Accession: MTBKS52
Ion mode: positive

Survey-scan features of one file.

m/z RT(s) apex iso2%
381.125 208 2.4e1 -
197.085 208 2.4e1 -
265.157 208 2.1e1 -
583.176 209 3.3e1 -
154.992 209 2.1e1 -
141.963 210 4.2e1 -
344.184 211 2.1e1 -
186.960 212 3.3e1 -
457.118 212 6.2e1 -
263.147 213 1.7e1 -
163.099 213 3.7e1 -
236.095 213 2.7e1 -
342.180 213 2.2e1 -
743.204 214 5.1e1 -
403.226 214 1.8e1 -
112.017 214 1.7e1 -
295.133 215 8.1e1 -
293.123 215 4.6e1 -
377.185 215 2.2e1 -
245.191 216 3.5e1 -
924.136 216 2.2e1 -
715.062 216 1.9e1 -
607.607 216 8.4e1 -
634.069 216 6.5e1 -
680.068 216 5.0e1 -
611.117 216 3.3e1 -
595.146 216 2.1e1 -
635.073 217 4.6e1 -
141.962 217 3.5e1 -
619.112 217 2.9e1 -
605.132 217 2.2e1 -
338.554 217 2.0e1 -
295.167 219 5.1e1 -
727.211 220 8.4e1 -
444.218 220 8.3e1 -
293.117 221 7.1e1 -
452.171 221 5.7e1 -
565.162 221 3.5e1 -
450.119 221 2.7e1 -
114.972 221 1.6e1 -
147.047 221 6.3e1 -
611.157 221 2.5e1 -
263.141 222 3.7e1 -
621.226 223 6.3e1 -
773.214 223 6.2e1 16
317.223 223 1.8e1 -
243.051 223 4.7e1 -
128.955 223 4.3e1 -
420.254 224 2.5e1 -
186.963 225 3.4e1 -
606.313 225 2.0e1 -
407.176 225 2.7e1 -
245.190 226 6.5e1 -
743.221 227 4.2e1 -
345.217 227 2.5e1 -
607.606 227 7.9e1 -
1745.483 227 4.7e1 -
1797.373 227 3.5e1 -
599.126 227 2.3e1 -
681.080 228 6.7e1 -
1794.379 228 6.1e1 -
1774.451 228 4.8e1 -
1763.430 228 3.8e1 -
332.216 228 1.9e1 -
610.108 228 1.8e1 -
423.182 228 6.9e1 -
1798.409 228 2.6e1 -
1247.219 228 1.9e1 -
608.609 229 5.6e1 -
318.208 229 3.2e1 -
924.641 229 3.1e1 -
683.085 229 2.5e1 -
629.136 229 2.2e1 -
339.557 229 1.6e1 -
407.166 229 3.1e1 -
619.115 230 2.9e1 -
676.082 230 2.4e1 -
473.251 230 4.0e1 -
338.553 231 3.9e1 -
906.221 231 2.6e1 -
635.078 231 6.9e1 -
597.146 231 4.7e1 -
925.158 231 2.5e1 -
339.544 231 2.1e1 -
637.130 232 2.0e1 -
1199.232 232 6.3e1 -
1726.466 232 6.2e1 -
600.116 232 5.6e1 -
1167.294 232 5.0e1 -
207.143 232 2.5e1 -
567.014 233 4.5e1 -
567.990 233 3.9e1 -
591.616 233 3.3e1 -
1764.401 233 1.8e1 -
588.143 233 6.4e1 -
592.115 233 5.8e1 -
341.146 233 4.4e1 -
215.073 234 3.1e1 -
463.182 234 6.9e1 -
385.132 235 6.8e1 -
524.163 235 5.5e1 -
1228.239 235 3.5e1 -
411.196 235 3.2e1 -
458.221 235 2.7e1 -
1243.315 235 6.1e1 -
1832.493 235 5.2e1 -
663.091 235 2.5e1 -
773.219 235 2.2e1 -
1273.237 235 1.8e1 -
209.157 236 4.9e1 -
545.039 236 3.8e1 -
662.081 236 2.4e1 -
515.141 236 6.5e1 -
754.068 236 1.6e1 -
640.279 238 8.0e1 -
177.057 238 3.0e1 -
395.099 238 1.7e1 -
141.960 239 3.4e1 -
291.179 240 6.6e1 -
130.970 240 4.6e1 -
111.020 240 3.3e1 -
360.212 240 2.6e1 -
112.016 241 1.7e1 -
191.145 242 2.9e1 -
186.959 242 2.7e1 -
583.156 242 2.7e1 -
127.077 242 3.2e1 -
618.073 243 7.8e1 -
664.082 243 7.3e1 -
592.115 243 7.3e1 -
591.609 243 5.3e1 -
330.549 243 2.9e1 -
1975.537 244 6.9e1 -
1715.445 244 6.3e1 -
566.006 244 7.3e1 -
620.091 244 2.0e1 -
925.214 245 8.3e1 -
926.202 245 3.6e1 -
433.118 245 1.8e1 -
293.066 246 4.8e1 -
361.059 246 3.2e1 -
431.251 246 2.7e1 -
582.161 246 1.5e1 -
431.101 247 7.4e1 -
471.095 247 6.6e1 -
151.041 247 5.9e1 -
141.960 247 2.5e1 -
640.284 247 2.2e1 -
773.201 249 8.0e1 -
589.273 249 2.0e1 -
603.113 249 4.3e1 -
1746.376 249 4.1e1 -
331.554 249 2.3e1 -
664.070 250 7.0e1 -
592.114 250 7.0e1 -
1695.474 250 6.6e1 -
619.077 250 6.0e1 -
445.116 250 3.9e1 -
659.096 250 3.2e1 -
569.986 250 2.7e1 -
900.646 250 2.0e1 -
141.057 250 1.6e1 -
330.551 250 4.4e1 -
591.606 250 3.8e1 -
660.080 250 2.1e1 -
1167.257 250 1.7e1 -
700.377 250 1.6e1 -
593.140 251 5.6e1 -
603.124 251 3.4e1 -
933.154 251 2.2e1 -
613.147 251 1.8e1 -
666.096 251 1.6e1 -
181.053 251 7.6e1 -
159.103 252 6.2e1 -
375.131 252 5.4e1 -
665.234 252 1.7e1 -
406.058 252 1.7e1 -
484.232 253 2.7e1 -
599.130 253 1.7e1 -
634.236 253 6.0e1 -
177.055 253 3.1e1 -
141.964 253 3.0e1 -
757.221 254 3.9e1 -
610.264 254 3.5e1 -
476.310 254 2.4e1 -
339.079 255 8.0e1 -
111.022 255 3.2e1 -
581.155 255 3.1e1 -
235.552 255 2.5e1 -
331.168 256 2.1e1 -
757.230 256 2.5e1 -
633.133 257 4.4e1 -
529.053 257 3.4e1 -
1246.278 257 2.7e1 -
261.062 257 1.7e1 -
1190.350 257 2.5e1 -
552.317 258 7.1e1 -
636.252 258 6.2e1 -
762.035 258 1.9e1 -
346.234 258 3.7e1 -
450.220 258 2.1e1 -
578.167 259 1.8e1 -
279.174 259 5.1e1 -
186.963 260 2.8e1 -
171.995 260 1.9e1 -
111.983 260 1.7e1 -
815.227 261 8.1e1 55
535.151 261 6.0e1 -
579.173 261 5.7e1 -
741.220 261 4.2e1 -
359.225 261 2.4e1 -
141.965 261 2.3e1 -
186.958 262 3.4e1 -
738.154 262 1.9e1 -
608.964 262 2.6e1 -
197.084 263 6.1e1 -
105.035 263 5.0e1 -
518.234 263 4.8e1 -
567.169 263 3.3e1 -
756.193 263 8.4e1 -
755.188 263 5.6e1 -
337.058 263 5.2e1 -
202.094 263 4.3e1 -
665.084 263 2.9e1 -
1515.449 263 2.1e1 -
578.154 263 2.0e1 -
407.061 263 2.0e1 -
202.089 264 4.9e1 -
772.211 264 3.3e1 -
799.167 264 2.4e1 -
1544.423 264 6.5e1 -
1435.303 264 3.6e1 -
525.299 264 2.2e1 -
1436.330 264 2.1e1 -
790.914 265 6.7e1 -
663.135 265 2.9e1 -
1574.437 265 7.7e1 -
1302.269 265 6.6e1 -
1464.297 265 6.0e1 -
840.136 265 5.9e1 -
788.832 265 4.5e1 -
1433.363 265 3.4e1 -
843.147 265 3.0e1 -
791.452 265 2.9e1 -
835.194 265 2.7e1 -
651.625 265 2.5e1 -
421.064 265 2.5e1 -
576.133 265 1.6e1 -
1249.353 265 1.6e1 -
628.460 266 5.7e1 -
219.103 266 4.6e1 -
177.056 266 2.6e1 -
579.170 268 7.9e1 -
209.084 268 2.1e1 -
249.116 268 3.8e1 -
605.214 268 1.8e1 -
771.220 269 4.4e1 -
128.955 269 3.8e1 -
475.243 269 3.2e1 -
736.755 270 6.0e1 -
581.164 270 2.3e1 -
374.230 270 7.9e1 -
593.156 270 7.5e1 -
186.960 271 3.7e1 -
111.986 271 1.7e1 -
654.152 271 4.9e1 -
716.154 271 3.4e1 -
332.221 272 7.9e1 -
682.145 272 7.6e1 -
777.087 272 3.6e1 -
358.308 272 2.2e1 -
480.227 275 4.3e1 -
339.085 275 2.0e1 -
302.211 276 6.2e1 -
186.962 276 3.1e1 -
141.961 276 4.1e1 -
461.769 276 3.8e1 -
169.981 277 1.7e1 -
613.160 277 1.6e1 -
481.230 278 4.2e1 -
370.246 278 3.6e1 -
639.166 278 7.2e1 -
611.173 278 6.8e1 -
233.084 278 6.4e1 -
559.180 278 4.7e1 -
683.152 278 2.3e1 -
193.088 279 4.1e1 -
437.993 279 2.9e1 -
521.204 279 6.5e1 -
137.061 279 5.8e1 -
324.139 279 5.1e1 -
671.187 279 4.9e1 -
342.138 280 4.2e1 -
303.053 281 6.4e1 -
857.197 281 2.4e1 -
667.195 281 2.2e1 -
779.205 281 1.7e1 -
540.250 281 4.3e1 -
332.027 281 2.7e1 -
522.215 281 2.5e1 -
313.145 282 5.3e1 -
318.186 282 3.9e1 -
375.005 282 3.1e1 -
561.184 282 2.0e1 -
589.190 283 4.6e1 -
557.167 283 6.6e1 -
754.256 283 3.2e1 -
533.210 283 3.1e1 -
544.057 284 4.4e1 -
950.128 284 4.7e1 -
141.962 284 3.3e1 -
735.903 284 2.4e1 -
919.201 284 1.5e1 -
756.334 285 2.5e1 -
625.186 285 5.5e1 -
481.119 285 3.3e1 -
478.114 286 2.2e1 -
111.985 286 1.7e1 -
623.237 286 3.5e1 -
698.734 286 1.7e1 -
596.178 287 5.3e1 -
802.242 287 4.4e1 -
378.242 287 2.1e1 -
130.969 288 6.0e1 -
578.165 289 4.1e1 -
375.008 290 6.0e1 -
758.023 290 4.7e1 -
856.154 290 4.8e1 -
165.058 290 3.7e1 -
854.144 291 8.1e1 -
833.222 291 4.3e1 -
1624.386 291 4.2e1 -
1654.365 291 3.8e1 -
1656.368 291 3.0e1 -
816.225 291 2.5e1 -
680.105 291 1.8e1 -
944.159 291 1.8e1 -
763.191 291 6.6e1 -
800.221 291 5.9e1 -
678.087 291 4.6e1 -
857.142 291 3.7e1 -
1626.390 291 3.5e1 -
428.076 291 2.8e1 -
1623.456 291 2.4e1 -
1571.449 292 8.2e1 -
812.672 292 3.4e1 -
211.135 292 2.9e1 -
814.187 292 2.0e1 -
463.125 292 1.9e1 -
1594.354 292 7.4e1 -
1564.388 292 5.7e1 -
401.164 292 2.8e1 -
797.668 293 5.9e1 -
827.139 293 4.9e1 -
1563.426 293 4.4e1 -
796.150 293 2.9e1 -
914.130 293 2.8e1 -
770.217 293 8.0e1 -
413.067 293 3.9e1 -
648.083 293 3.5e1 -
414.070 293 2.4e1 -
729.513 293 1.9e1 -
465.226 293 1.9e1 -
625.178 294 4.9e1 -
649.093 294 3.6e1 -
578.155 294 4.3e1 -
547.129 295 3.3e1 -
626.295 295 3.0e1 -
141.959 295 2.8e1 -
186.958 295 2.5e1 -
851.263 296 4.2e1 -
706.314 296 2.7e1 -
671.197 296 1.9e1 -
225.077 296 4.1e1 -
717.215 297 7.0e1 -
742.216 297 5.5e1 -
712.248 297 3.1e1 -
789.169 297 3.0e1 -
748.146 297 2.5e1 -
567.175 297 8.5e1 -
331.159 298 4.3e1 -
273.167 298 1.8e1 -
182.194 299 6.8e1 -
355.123 299 5.8e1 -
991.295 299 4.3e1 -
624.291 299 3.6e1 -
141.961 299 3.6e1 -
495.139 299 2.8e1 -
578.164 299 6.2e1 -
186.960 299 3.4e1 -
336.194 299 3.1e1 -
624.281 300 4.4e1 -
515.183 301 8.4e1 -
673.214 301 1.7e1 -
594.275 301 7.9e1 -
795.437 301 2.4e1 -
531.156 301 2.4e1 -
524.262 301 1.5e1 -
661.175 302 8.1e1 -
738.116 302 6.8e1 -
